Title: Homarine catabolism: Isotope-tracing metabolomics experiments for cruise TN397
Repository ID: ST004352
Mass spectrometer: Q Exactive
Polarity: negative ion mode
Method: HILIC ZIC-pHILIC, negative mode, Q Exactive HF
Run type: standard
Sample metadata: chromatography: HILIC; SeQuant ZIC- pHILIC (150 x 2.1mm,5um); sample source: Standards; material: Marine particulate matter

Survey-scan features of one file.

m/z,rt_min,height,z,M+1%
111.0442,0.77,4.2e4,-,-
61.0169,0.79,1.3e5,-,-
61.0268,0.83,1.0e5,-,-
107.0491,0.88,5.5e4,-,-
93.0276,0.88,4.9e4,-,-
91.0389,0.89,4.4e4,-,-
189.0891,0.89,4.1e4,-,-
239.1129,0.89,4.0e4,-,-
76.9869,0.91,3.9e5,-,-
61.1153,0.91,2.2e5,-,-
93.0447,0.91,6.5e4,-,-
112.0506,0.91,6.1e4,-,-
196.0625,0.92,9.9e4,-,-
213.0891,0.92,9.6e4,-,-
74.9927,0.92,6.0e4,-,-
143.0705,0.92,5.3e4,-,-
122.0350,0.94,3.5e5,-,-
109.0509,0.94,8.4e4,-,-
150.0300,0.94,5.8e4,-,-
179.0569,0.94,5.3e4,-,-
193.0727,0.94,4.5e4,-,-
114.0550,0.96,4.4e4,-,-
108.0446,0.96,4.0e4,-,-
61.0271,0.97,1.0e5,-,-
122.0540,0.99,4.4e4,-,-
61.0011,1.02,5.0e5,-,-
176.0573,1.02,4.5e4,-,-
80.9157,1.02,4.0e4,-,-
147.0304,1.03,7.3e4,-,-
85.0396,1.03,7.1e4,-,-
101.0346,1.03,5.9e4,-,-
134.0589,1.03,5.9e4,-,-
74.9918,1.03,5.2e4,-,-
227.2019,1.03,5.1e4,-,-
116.0343,1.03,4.7e4,-,-
172.0703,1.03,4.5e4,-,-
99.9247,1.05,4.6e4,-,-
126.0300,1.05,4.1e4,-,-
235.1214,1.06,1.0e5,-,-
213.0895,1.08,8.3e4,-,-
68.0243,1.08,6.2e4,-,-
230.1048,1.08,5.7e4,-,-
146.0464,1.08,5.5e4,-,-
200.0575,1.08,4.1e4,-,-
76.9869,1.09,3.1e5,-,-
138.0300,1.09,8.4e4,-,-
238.1277,1.09,5.3e4,-,-
110.0713,1.09,4.6e4,-,-
169.0514,1.11,7.2e4,-,-
147.0556,1.11,6.3e4,-,-
311.1692,1.11,5.7e4,-,-
473.2832,1.11,5.2e4,-,-
122.0350,1.12,3.2e5,-,-
293.1765,1.12,7.0e4,-,-
61.9982,1.14,1.1e5,-,-
93.0277,1.14,5.8e4,-,-
157.0862,1.14,4.1e4,-,-
222.9698,1.15,4.0e4,-,-
125.0711,1.18,5.7e4,-,-
98.9657,1.18,5.4e4,-,-
127.0391,1.18,4.3e4,-,-
137.0460,1.20,6.4e4,-,-
151.0393,1.20,4.6e4,-,-
74.9927,1.23,7.9e4,-,-
165.0403,1.23,7.9e4,-,-
228.0698,1.23,7.4e4,-,-
227.0573,1.23,7.3e4,-,-
112.0506,1.23,6.6e4,-,-
80.0242,1.23,5.7e4,-,-
91.0390,1.23,5.4e4,-,-
237.0895,1.25,4.5e4,-,-
545.1023,1.26,1.4e5,-,-
131.0435,1.26,4.6e4,-,-
227.2019,1.29,6.5e4,-,-
113.0234,1.29,4.5e4,-,-
206.0464,1.29,4.4e4,-,-
239.0675,1.32,1.5e5,-,-
311.1692,1.32,7.1e4,-,-
176.0824,1.32,5.8e4,-,-
283.6376,1.32,4.5e4,-,-
123.9427,1.32,4.2e4,-,-
114.9353,1.35,1.2e5,-,-
155.0355,1.35,7.0e4,-,-
61.0011,1.37,5.0e5,-,-
115.0503,1.37,4.9e4,-,-
413.0773,1.38,4.6e5,1,17
263.9393,1.40,9.5e4,-,-
323.0633,1.40,5.8e4,-,-
239.1129,1.41,4.1e4,-,-
265.9373,1.43,1.1e5,-,-
151.0228,1.43,8.8e4,-,-
336.3277,1.43,8.0e4,-,-
80.0107,1.43,5.1e4,-,-
199.1701,1.44,7.4e4,-,-
170.9963,1.44,6.9e4,-,-
221.1546,1.44,5.8e4,-,-
61.0112,1.44,5.4e4,-,-
91.0389,1.44,4.7e4,-,-
152.0346,1.44,4.2e4,-,-
333.1923,1.47,2.7e5,1,19
